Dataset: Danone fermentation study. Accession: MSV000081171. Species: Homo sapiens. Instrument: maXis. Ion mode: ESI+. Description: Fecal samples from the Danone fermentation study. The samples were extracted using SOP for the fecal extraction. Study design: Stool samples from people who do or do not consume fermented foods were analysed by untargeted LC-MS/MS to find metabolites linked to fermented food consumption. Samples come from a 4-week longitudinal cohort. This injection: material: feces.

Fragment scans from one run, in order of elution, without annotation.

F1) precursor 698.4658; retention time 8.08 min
115.9545 / 13% | 233.1810 / 18% | 243.1582 / 17% | 244.1609 / 22% | 262.1998 / 19% | 273.1847 / 16% | 313.2082 / 12% | 331.2265 / 24% | 337.1075 / 22% | 338.0983 / 15% | 358.2643 / 12% | 359.1781 / 12% | 415.3010 / 14% | 476.8461 / 12% | 495.8283 / 13% | 575.2635 / 12% | 679.4610 / 21% | 688.4985 / 46% | 689.0273 / 19% | 696.4038 / 12% | 696.4904 / 30% | 698.4706 / 100%

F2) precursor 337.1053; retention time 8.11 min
97.0988 / 1% | 112.0745 / 1% | 121.1016 / 1% | 280.2626 / 1% | 308.8682 / 1% | 335.1946 / 1% | 337.1048 / 100%

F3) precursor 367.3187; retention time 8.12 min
117.0921 / 2% | 123.0507 / 2% | 157.9191 / 1% | 159.9938 / 1% | 192.1028 / 1% | 194.1264 / 1% | 263.1207 / 1% | 266.9679 / 1% | 278.0761 / 1% | 311.1199 / 1% | 317.2701 / 2% | 322.1459 / 1% | 331.3132 / 2% | 339.0565 / 1% | 349.3378 / 2% | 365.0094 / 1% | 365.1357 / 100% | 365.3162 / 2% | 367.3205 / 40%

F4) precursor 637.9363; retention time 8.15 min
81.0309 / 12% | 87.0440 / 100% | 200.1229 / 11% | 229.1437 / 17% | 236.9808 / 10% | 258.1595 / 15% | 261.1696 / 11% | 262.1636 / 10% | 287.1880 / 29% | 292.0876 / 13% | 305.1759 / 11% | 311.2910 / 13% | 319.2063 / 12% | 337.1059 / 15% | 384.3724 / 10% | 524.1297 / 10% | 599.1971 / 10% | 617.3990 / 14% | 626.3992 / 14% | 635.3722 / 10% | 635.4462 / 34% | 637.9371 / 54%

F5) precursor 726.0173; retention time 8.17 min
81.0310 / 23% | 117.0898 / 57% | 137.1108 / 11% | 175.1297 / 48% | 215.1507 / 16% | 244.1670 / 11% | 273.1845 / 16% | 309.2290 / 13% | 337.1060 / 14% | 357.2639 / 12% | 593.3263 / 13% | 621.3284 / 27% | 622.3397 / 13% | 649.3314 / 13% | 717.5135 / 20% | 718.5060 / 15% | 723.3809 / 25% | 723.4680 / 29% | 723.6016 / 100% | 724.3898 / 16% | 724.4751 / 35% | 726.0223 / 42%

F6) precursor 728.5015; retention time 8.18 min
81.0313 / 2% | 117.0926 / 6% | 124.9386 / 2% | 151.1157 / 2% | 175.1336 / 7% | 186.1262 / 6% | 233.1748 / 2% | 273.1881 / 4% | 280.2827 / 2% | 337.0988 / 3% | 357.2791 / 2% | 389.2511 / 2% | 447.2990 / 3% | 448.3110 / 2% | 561.3827 / 2% | 724.6081 / 2% | 725.4656 / 2% | 725.5131 / 3% | 725.6089 / 2% | 726.0246 / 15% | 726.5212 / 12% | 728.4993 / 100%

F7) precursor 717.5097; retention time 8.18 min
81.0312 / 32% | 99.0815 / 26% | 117.0898 / 100% | 175.1357 / 82% | 186.1244 / 41% | 197.1223 / 14% | 215.1442 / 60% | 233.1755 / 44% | 273.1859 / 57% | 302.2057 / 24% | 311.2172 / 19% | 313.2050 / 30% | 360.2397 / 17% | 389.2548 / 25% | 429.2876 / 12% | 447.2897 / 23% | 545.3527 / 14% | 599.3845 / 13% | 603.4067 / 14% | 621.4125 / 13% | 679.4828 / 14% | 715.4787 / 17%

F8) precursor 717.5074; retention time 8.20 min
81.0311 / 21% | 99.0811 / 28% | 101.0936 / 14% | 115.0746 / 22% | 117.0906 / 99% | 118.0957 / 23% | 175.1330 / 100% | 186.1257 / 60% | 215.1459 / 51% | 216.1472 / 15% | 233.1743 / 33% | 236.1743 / 15% | 273.1890 / 18% | 273.6978 / 16% | 332.2222 / 18% | 337.1049 / 17% | 349.2596 / 13% | 389.2508 / 26% | 447.2888 / 19% | 505.3379 / 28% | 679.4484 / 21% | 715.5541 / 26%

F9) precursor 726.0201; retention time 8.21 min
101.0949 / 28% | 117.0903 / 100% | 175.1330 / 22% | 215.1455 / 21% | 233.1747 / 32% | 244.1654 / 26% | 302.2087 / 63% | 337.1021 / 21% | 371.2381 / 22% | 447.2925 / 23% | 505.3328 / 27% | 563.3740 / 23% | 621.3182 / 25% | 679.4709 / 22% | 722.5892 / 53% | 723.3878 / 23% | 723.4183 / 22% | 723.4796 / 38% | 723.5872 / 33% | 724.0511 / 21% | 724.4672 / 32% | 726.0203 / 80%

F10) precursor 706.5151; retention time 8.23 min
99.0802 / 19% | 108.0854 / 29% | 117.0891 / 58% | 137.1021 / 20% | 166.1248 / 18% | 175.1337 / 100% | 175.2186 / 12% | 204.1521 / 44% | 205.1644 / 11% | 224.1688 / 14% | 233.1748 / 57% | 262.1936 / 12% | 291.2174 / 33% | 309.2278 / 12% | 357.2616 / 17% | 365.1348 / 43% | 366.1385 / 15% | 466.3534 / 12% | 703.4728 / 20% | 703.5311 / 14% | 703.6440 / 30% | 704.4162 / 12%

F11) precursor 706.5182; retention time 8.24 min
99.0799 / 44% | 101.0956 / 26% | 115.0728 / 25% | 117.0898 / 100% | 137.1073 / 60% | 157.1215 / 41% | 175.1323 / 61% | 195.1495 / 18% | 204.1329 / 24% | 204.1557 / 64% | 233.1748 / 92% | 234.1757 / 35% | 262.1983 / 26% | 291.2208 / 21% | 357.2648 / 20% | 365.1368 / 85% | 366.1415 / 30% | 579.9844 / 20% | 702.9550 / 19% | 703.4420 / 28% | 703.5051 / 21% | 703.6231 / 17%

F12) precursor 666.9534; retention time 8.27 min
87.0439 / 100% | 88.0478 / 10% | 145.0883 / 13% | 200.1242 / 12% | 203.1279 / 15% | 311.2969 / 11% | 316.1997 / 9% | 337.1183 / 10% | 357.2589 / 14% | 401.2286 / 12% | 437.2102 / 13% | 599.4249 / 49% | 600.4419 / 12% | 601.4727 / 9% | 633.3981 / 9% | 663.5187 / 10% | 664.4773 / 28% | 664.5706 / 14% | 664.9703 / 11% | 665.3893 / 9% | 665.4479 / 38% | 666.9466 / 74%

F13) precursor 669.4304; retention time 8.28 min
81.0286 / 6% | 87.0439 / 33% | 117.0903 / 5% | 141.0855 / 5% | 154.0854 / 4% | 186.1181 / 4% | 200.1250 / 5% | 203.1233 / 5% | 287.6924 / 4% | 316.2070 / 4% | 599.4273 / 25% | 600.4271 / 8% | 606.7986 / 4% | 622.4156 / 4% | 642.6665 / 4% | 662.1072 / 4% | 666.4509 / 6% | 666.4942 / 6% | 666.9535 / 35% | 667.4559 / 21% | 667.8100 / 5% | 669.4296 / 100%

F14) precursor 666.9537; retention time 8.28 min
87.0439 / 79% | 200.1226 / 26% | 203.1275 / 12% | 204.1322 / 15% | 252.8689 / 10% | 261.1722 / 11% | 287.1893 / 18% | 309.2860 / 11% | 357.2635 / 17% | 495.2597 / 10% | 599.4256 / 31% | 600.4362 / 21% | 621.4098 / 20% | 646.4233 / 18% | 646.9283 / 20% | 663.4462 / 13% | 663.5620 / 16% | 664.4695 / 21% | 664.9611 / 13% | 665.3903 / 16% | 665.4346 / 38% | 666.9554 / 100%

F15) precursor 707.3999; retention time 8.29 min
99.0792 / 8% | 117.0904 / 30% | 137.1061 / 10% | 157.1236 / 8% | 166.1260 / 6% | 173.1169 / 7% | 175.1311 / 27% | 176.1408 / 6% | 233.1757 / 7% | 291.2224 / 7% | 337.1042 / 25% | 338.1084 / 10% | 357.2642 / 11% | 365.0635 / 6% | 365.1427 / 47% | 505.2856 / 9% | 633.3352 / 10% | 651.3397 / 9% | 703.6342 / 9% | 704.4120 / 7% | 705.4308 / 13% | 707.3997 / 100%

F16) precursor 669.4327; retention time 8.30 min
87.0439 / 22% | 145.0850 / 3% | 151.1185 / 2% | 200.1208 / 5% | 203.1263 / 4% | 229.1448 / 2% | 258.1585 / 2% | 261.1730 / 2% | 287.1870 / 3% | 475.2987 / 3% | 591.3729 / 3% | 599.4329 / 9% | 646.4198 / 2% | 646.9286 / 2% | 647.4223 / 4% | 653.5057 / 2% | 661.9237 / 2% | 665.4499 / 2% | 666.4645 / 5% | 666.9521 / 22% | 667.4492 / 21% | 669.4288 / 100%

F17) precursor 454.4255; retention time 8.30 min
95.0461 / 10% | 96.0521 / 7% | 111.0818 / 28% | 132.9877 / 7% | 138.1277 / 23% | 156.1361 / 11% | 166.0813 / 7% | 166.1208 / 7% | 184.1333 / 62% | 194.1128 / 7% | 200.9990 / 9% | 268.2988 / 7% | 270.3145 / 46% | 271.3185 / 13% | 354.9873 / 8% | 413.2655 / 42% | 413.3153 / 10% | 436.4198 / 95% | 437.3379 / 11% | 437.4165 / 14% | 438.4134 / 10% | 454.4282 / 100%

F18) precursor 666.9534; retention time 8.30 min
81.0306 / 12% | 87.0431 / 61% | 145.0834 / 11% | 175.1293 / 10% | 200.1257 / 12% | 203.1311 / 11% | 233.1729 / 10% | 258.1606 / 12% | 311.2964 / 16% | 570.6914 / 9% | 599.4259 / 36% | 600.4259 / 9% | 646.4277 / 9% | 663.4210 / 12% | 663.5549 / 25% | 664.4286 / 16% | 664.4597 / 19% | 664.6312 / 11% | 664.9783 / 13% | 665.2944 / 9% | 665.4313 / 20% | 666.9519 / 100%

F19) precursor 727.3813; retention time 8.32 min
115.0770 / 1% | 117.0901 / 3% | 137.1076 / 2% | 166.1252 / 2% | 176.1341 / 1% | 215.1497 / 2% | 337.0268 / 2% | 337.1054 / 100% | 338.1078 / 15% | 339.1081 / 1% | 389.2498 / 1% | 413.2604 / 2% | 413.2918 / 2% | 563.3719 / 1% | 723.3602 / 1% | 723.4116 / 1% | 723.4845 / 1% | 724.0272 / 2% | 724.4002 / 3% | 724.4806 / 2% | 725.4382 / 1% | 725.4825 / 2%

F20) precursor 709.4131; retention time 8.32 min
117.0890 / 7% | 175.1291 / 2% | 185.1392 / 2% | 199.1457 / 4% | 273.1835 / 2% | 291.7095 / 3% | 293.2051 / 3% | 337.1039 / 14% | 338.1065 / 3% | 365.1406 / 13% | 366.1390 / 4% | 579.2698 / 4% | 580.2876 / 3% | 607.3460 / 3% | 653.3549 / 8% | 654.3423 / 2% | 665.7550 / 3% | 706.9753 / 4% | 707.2998 / 3% | 707.4061 / 29% | 707.4691 / 9% | 709.4142 / 100%

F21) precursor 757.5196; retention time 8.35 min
81.0299 / 1% | 87.0421 / 2% | 99.0805 / 1% | 175.1316 / 4% | 186.1252 / 2% | 215.1427 / 2% | 255.1569 / 2% | 273.1927 / 2% | 274.1903 / 2% | 331.2502 / 1% | 337.1002 / 2% | 365.1358 / 6% | 366.1573 / 2% | 389.2549 / 2% | 506.1188 / 2% | 592.4241 / 2% | 746.5309 / 2% | 747.0244 / 2% | 754.5085 / 3% | 755.0416 / 14% | 755.5447 / 11% | 757.5184 / 100%

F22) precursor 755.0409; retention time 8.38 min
101.0966 / 15% | 117.0936 / 23% | 175.1326 / 19% | 186.1266 / 12% | 215.1453 / 11% | 233.1753 / 13% | 244.1676 / 12% | 273.1841 / 23% | 291.2172 / 13% | 331.2354 / 8% | 365.1362 / 15% | 389.2675 / 11% | 447.2908 / 17% | 563.3704 / 11% | 621.4101 / 13% | 711.9597 / 13% | 746.5223 / 10% | 747.0383 / 13% | 751.5171 / 10% | 752.5720 / 13% | 753.5092 / 17% | 755.0458 / 100%

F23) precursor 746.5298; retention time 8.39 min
115.0754 / 23% | 117.0920 / 100% | 157.1197 / 13% | 175.1316 / 67% | 186.1236 / 30% | 215.1457 / 58% | 233.1720 / 28% | 244.1703 / 32% | 255.1559 / 14% | 273.1867 / 37% | 291.2209 / 47% | 302.2059 / 27% | 331.2294 / 19% | 389.2516 / 20% | 447.2961 / 17% | 505.3342 / 17% | 563.3757 / 17% | 621.4193 / 26% | 737.5055 / 16% | 738.5108 / 14% | 744.5049 / 18% | 744.8457 / 48%

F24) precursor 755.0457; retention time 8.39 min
81.0302 / 19% | 99.0812 / 16% | 115.0759 / 15% | 117.0904 / 22% | 175.1326 / 17% | 215.1460 / 17% | 233.1768 / 28% | 244.1614 / 13% | 302.2079 / 16% | 360.2518 / 11% | 365.1397 / 17% | 429.2781 / 16% | 447.2911 / 13% | 563.3748 / 12% | 603.4071 / 9% | 621.4152 / 14% | 679.4575 / 9% | 711.9519 / 13% | 746.5309 / 17% | 751.5336 / 11% | 752.5806 / 10% | 755.0407 / 100%

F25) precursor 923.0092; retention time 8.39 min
175.9883 / 5% | 229.9223 / 7% | 245.9382 / 9% | 247.9320 / 22% | 248.9179 / 5% | 250.9118 / 7% | 299.9280 / 5% | 319.9327 / 9% | 321.9290 / 16% | 339.9381 / 5% | 341.9352 / 7% | 433.9453 / 5% | 453.9482 / 10% | 545.9586 / 6% | 565.9648 / 18% | 566.9545 / 5% | 675.9809 / 4% | 677.9767 / 36% | 678.9753 / 7% | 789.9902 / 56% | 790.9891 / 11% | 923.0131 / 100%

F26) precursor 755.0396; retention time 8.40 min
81.0330 / 18% | 117.0895 / 26% | 175.1337 / 26% | 186.1241 / 18% | 233.1702 / 11% | 244.1651 / 15% | 273.1837 / 17% | 291.2116 / 16% | 302.2100 / 15% | 331.2162 / 18% | 365.1353 / 21% | 389.2545 / 12% | 447.2950 / 12% | 505.3318 / 25% | 621.4237 / 11% | 679.4300 / 12% | 737.5102 / 22% | 747.0251 / 11% | 747.5451 / 13% | 753.0774 / 24% | 753.4859 / 16% | 755.0433 / 100%

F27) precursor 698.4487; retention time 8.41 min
81.0324 / 7% | 87.0436 / 50% | 103.0705 / 4% | 117.0931 / 6% | 200.1225 / 6% | 203.1266 / 8% | 214.1454 / 4% | 226.1462 / 4% | 304.8514 / 4% | 327.3070 / 4% | 337.1094 / 6% | 384.3308 / 4% | 451.3421 / 4% | 599.4415 / 6% | 646.4266 / 3% | 675.3981 / 4% | 675.9487 / 3% | 695.4598 / 6% | 695.5341 / 5% | 695.9764 / 25% | 696.4852 / 21% | 698.4492 / 100%

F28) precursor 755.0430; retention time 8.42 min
117.0915 / 48% | 175.1391 / 15% | 215.1466 / 17% | 233.1767 / 26% | 244.1639 / 16% | 273.1902 / 19% | 302.2100 / 17% | 331.2130 / 16% | 337.1081 / 15% | 360.7616 / 15% | 389.2563 / 14% | 447.2922 / 32% | 503.3186 / 12% | 505.3358 / 19% | 563.3751 / 15% | 679.4587 / 23% | 711.9579 / 13% | 712.9717 / 13% | 737.5048 / 16% | 746.5196 / 24% | 753.0598 / 19% | 755.0416 / 100%

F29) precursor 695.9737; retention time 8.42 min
87.0438 / 100% | 99.0781 / 7% | 115.0803 / 7% | 200.1229 / 21% | 203.1310 / 9% | 208.9154 / 6% | 233.1712 / 7% | 258.1561 / 10% | 261.1695 / 18% | 319.2122 / 8% | 337.1032 / 13% | 412.2995 / 7% | 417.2443 / 7% | 500.3857 / 8% | 515.3146 / 10% | 646.9169 / 9% | 675.4518 / 15% | 675.9543 / 14% | 693.4437 / 8% | 693.4996 / 21% | 693.9910 / 13% | 695.9761 / 76%

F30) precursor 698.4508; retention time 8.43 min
81.0318 / 3% | 87.0440 / 18% | 101.0545 / 2% | 101.0935 / 2% | 117.0900 / 2% | 145.0904 / 2% | 186.1255 / 2% | 197.1148 / 2% | 200.1207 / 4% | 203.1256 / 4% | 229.1386 / 2% | 233.1765 / 3% | 261.1887 / 2% | 296.1880 / 2% | 337.1143 / 2% | 384.3230 / 2% | 675.4542 / 3% | 675.9302 / 2% | 695.5277 / 2% | 695.9747 / 22% | 696.4752 / 21% | 698.4506 / 100%
